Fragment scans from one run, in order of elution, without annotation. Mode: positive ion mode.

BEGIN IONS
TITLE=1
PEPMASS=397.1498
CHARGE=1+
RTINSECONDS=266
173.0962 40
199.1119 39
213.0918 41
215.1073 41
227.1071 53
229.1225 40
231.1014 41
241.1226 42
245.1173 49
255.1015 40
269.1177 44
273.1129 55
287.1285 68
291.1288 43
301.1082 47
315.1233 81
319.1193 49
333.1354 97
351.1471 53
361.1294 75
379.1393 100
397.1546 83
END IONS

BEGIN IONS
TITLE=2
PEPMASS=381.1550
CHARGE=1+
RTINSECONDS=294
157.1013 35
171.1170 35
173.0962 36
185.1323 38
187.1119 34
211.1123 36
215.1068 38
229.1225 46
243.1382 38
257.1177 57
271.1333 60
275.1284 43
289.1442 41
299.1284 74
303.1239 54
317.1391 92
335.1508 53
345.1339 76
345.1709 38
349.1375 45
363.1463 100
381.1570 92
END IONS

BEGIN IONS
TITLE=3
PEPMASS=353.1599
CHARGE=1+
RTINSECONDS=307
157.1013 39
161.0962 40
171.1169 38
173.0961 49
187.1118 41
189.0911 41
201.0914 40
203.1065 38
215.1068 48
229.1223 55
243.1382 54
247.1333 56
257.1172 39
261.1133 40
271.1332 64
275.1287 42
289.1083 38
289.1439 87
307.1553 52
317.1393 67
335.1511 100
353.1626 100
END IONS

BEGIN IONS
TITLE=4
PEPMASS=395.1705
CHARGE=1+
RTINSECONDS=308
109.0649 38
173.0961 36
201.0909 37
215.1070 43
229.1224 37
243.1011 37
243.1380 38
257.1167 39
271.1332 53
285.1489 55
299.1288 39
303.1240 37
313.1442 69
317.1398 51
331.1191 46
331.1547 83
341.1385 41
349.1664 39
359.1496 76
377.1225 39
377.1625 100
395.1731 98
END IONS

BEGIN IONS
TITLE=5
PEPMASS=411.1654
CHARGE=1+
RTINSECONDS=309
95.0492 48
109.0649 57
123.0804 46
173.0964 49
187.1120 45
215.1074 46
227.1073 50
231.1019 45
241.1230 52
245.1171 50
269.1177 60
273.1128 61
283.1333 55
287.1287 72
301.1439 67
315.1235 64
329.1386 81
333.1343 63
347.1499 100
375.1421 84
393.1536 95
411.1612 90
END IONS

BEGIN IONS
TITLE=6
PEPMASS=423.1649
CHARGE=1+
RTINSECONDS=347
93.0700 53
107.0856 51
109.0648 71
119.0854 61
135.0805 59
215.1068 52
229.1223 53
253.1233 55
257.1174 55
271.1333 54
299.1280 61
313.1438 67
327.1600 52
331.1545 56
341.1386 67
341.1753 66
359.1495 100
377.1578 60
387.1435 60
387.1816 59
405.1484 97
405.2034 57
END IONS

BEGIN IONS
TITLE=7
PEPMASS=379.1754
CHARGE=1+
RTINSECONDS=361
107.0856 24
109.0649 22
161.0961 22
171.1168 24
213.1278 23
227.1072 23
227.1431 24
241.1224 30
245.1268 25
255.1384 32
269.1539 31
273.1488 27
283.1334 26
287.1295 24
287.1647 24
297.1490 37
301.1441 33
315.1593 54
333.1706 36
343.1547 45
361.1667 64
379.1785 100
END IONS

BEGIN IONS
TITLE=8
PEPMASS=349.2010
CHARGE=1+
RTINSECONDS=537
93.0701 12
95.0857 14
107.0856 17
109.0649 16
109.1013 16
119.0856 18
121.1012 17
123.0806 17
133.1012 13
135.0805 14
145.1013 13
159.1171 17
161.0964 13
271.1695 16
275.1281 13
285.1852 21
289.1794 14
303.1962 14
313.1800 14
331.1906 31
332.1938 18
349.1992 100
END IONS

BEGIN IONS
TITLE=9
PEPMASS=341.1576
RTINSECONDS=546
81.0702 6
93.0700 6
95.0492 5
95.0856 8
97.0648 6
107.0857 8
109.0649 7
109.1013 8
111.0806 5
113.0597 5
119.0857 6
121.1012 7
123.0805 10
123.1170 4
133.1013 6
135.0806 5
137.0964 6
147.1171 5
161.0963 6
171.1169 5
291.1601 6
341.1569 100
END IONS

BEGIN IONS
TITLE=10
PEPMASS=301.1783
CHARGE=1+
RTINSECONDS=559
81.0701 6
83.0494 9
95.0856 6
105.0700 5
107.0856 7
109.1014 8
119.0856 6
121.1014 6
133.1013 5
145.1014 6
157.1016 5
159.1170 6
173.0965 5
199.1119 5
217.0863 7
240.2325 12
241.1225 6
241.1603 5
255.1749 7
283.1336 5
283.1698 12
301.1788 100
END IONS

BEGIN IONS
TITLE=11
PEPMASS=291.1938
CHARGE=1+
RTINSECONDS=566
95.0856 7
107.0856 8
109.0649 6
109.1014 7
117.0548 6
119.0856 8
121.1013 7
123.0806 11
133.1013 7
137.0963 9
145.1014 6
157.1014 6
159.1170 6
171.1170 7
213.1276 7
217.1228 6
231.1382 13
249.2329 13
259.1334 6
273.1494 7
273.1849 12
291.1938 100
END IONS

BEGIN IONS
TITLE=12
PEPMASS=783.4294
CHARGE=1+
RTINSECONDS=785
198.9647 3
228.9753 1
270.9862 12
273.1804 7
286.9810 1
288.9971 3
329.0280 17
453.2826 1
555.2213 54
783.4299 100
END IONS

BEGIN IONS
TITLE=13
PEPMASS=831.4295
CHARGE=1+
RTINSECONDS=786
90.9768 7
102.1066 2
136.0252 2
146.8183 2
158.9645 8
205.9257 2
218.9206 6
226.9512 11
270.9863 9
273.1821 4
321.1803 5
329.0283 15
342.9780 2
550.9512 3
555.2200 27
603.2206 23
783.8115 3
831.4303 100
END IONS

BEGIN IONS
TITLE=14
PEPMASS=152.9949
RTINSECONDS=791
79.9966 6
88.0043 14
88.9524 21
89.0020 85
97.0095 6
98.0073 35
100.0143 24
101.0112 10
106.9629 5
109.0195 3
111.0203 7
111.0803 4
111.9683 100
112.0179 48
115.9641 4
117.9595 21
118.9674 4
129.9789 46
133.9746 2
135.9701 13
140.9754 9
152.9949 11
END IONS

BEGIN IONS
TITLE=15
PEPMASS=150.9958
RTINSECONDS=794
77.9989 24
87.0041 100
96.0092 3
99.0137 4
110.0200 25
113.9636 55
131.9742 29
END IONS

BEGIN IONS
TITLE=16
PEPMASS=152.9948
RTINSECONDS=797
79.9967 4
88.0043 8
88.9525 22
89.0020 46
93.0699 4
97.0096 4
98.0074 28
100.0144 14
101.0112 6
106.9630 6
107.0125 2
107.0857 3
111.0204 3
111.0804 6
111.9684 100
112.0180 20
117.9596 12
118.9675 2
129.9790 51
135.9702 7
140.9754 5
152.9949 9
END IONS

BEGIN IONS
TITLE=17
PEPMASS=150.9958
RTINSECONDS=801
77.9989 16
87.0041 100
96.0093 5
99.0136 4
110.0200 16
113.9637 47
128.0192 3
131.9742 26
END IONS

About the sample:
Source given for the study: environmental samples
MS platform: Q Exactive
Material: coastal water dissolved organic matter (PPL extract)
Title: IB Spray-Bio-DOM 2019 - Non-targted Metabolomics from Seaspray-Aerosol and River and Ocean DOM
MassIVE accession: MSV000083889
